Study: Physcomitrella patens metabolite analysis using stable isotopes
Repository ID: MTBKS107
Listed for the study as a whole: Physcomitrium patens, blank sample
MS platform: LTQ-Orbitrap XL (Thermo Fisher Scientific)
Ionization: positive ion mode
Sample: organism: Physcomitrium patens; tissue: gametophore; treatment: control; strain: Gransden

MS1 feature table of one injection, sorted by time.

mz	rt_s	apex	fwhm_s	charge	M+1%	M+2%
415.157	1381	4.5e4	12	1	13	-
375.165	1381	3.9e4	9	1	16	-
357.154	1381	2.6e4	9	-	-	-
802.370	1381	2.4e4	7	-	-	-
472.203	1383	2.2e4	11	-	-	-
1117.460	1385	1.5e5	11	-	-	-
1396.825	1385	5.6e4	11	2	196	-
182.190	1385	4.9e4	11	-	-	-
553.286	1385	4.0e4	21	1	29	-
1125.245	1385	3.6e4	9	1	67	-
541.264	1385	3.5e4	26	-	-	-
469.192	1385	3.2e4	11	1	19	-
225.148	1385	2.4e4	14	-	-	-
1121.660	1385	2.4e4	14	1	70	-
207.138	1385	2.3e4	11	-	-	-
319.139	1385	1.8e4	11	-	-	-
1396.574	1385	1.8e4	11	-	-	-
1121.260	1385	1.7e4	21	1	46	-
486.218	1387	1.4e5	9	1	21	-
1397.075	1387	1.0e5	11	2	106	-
1392.576	1387	9.9e4	11	-	-	-
1125.646	1387	4.4e4	9	-	-	-
1125.846	1387	4.3e4	11	-	-	-
1121.461	1387	4.2e4	9	-	-	-
1125.445	1387	3.5e4	13	1	28	-
1126.047	1387	2.8e4	11	-	-	-
1125.042	1387	2.1e4	9	-	-	-
231.050	1387	1.8e4	16	-	-	-
1193.497	1387	1.8e4	9	-	-	-
1182.292	1387	1.7e4	9	-	-	-
377.181	1389	8.0e4	11	1	18	-
412.218	1389	6.7e4	9	1	17	-
1103.454	1389	2.2e4	16	-	-	-
434.202	1389	1.9e4	11	-	-	-
1115.104	1389	1.6e4	11	-	-	-
1454.822	1392	7.3e4	9	-	-	-
1103.854	1392	7.2e4	9	1	18	-
1104.054	1392	6.5e4	12	1	8	-
1455.156	1392	6.5e4	12	-	-	-
1103.654	1392	6.2e4	9	-	-	-
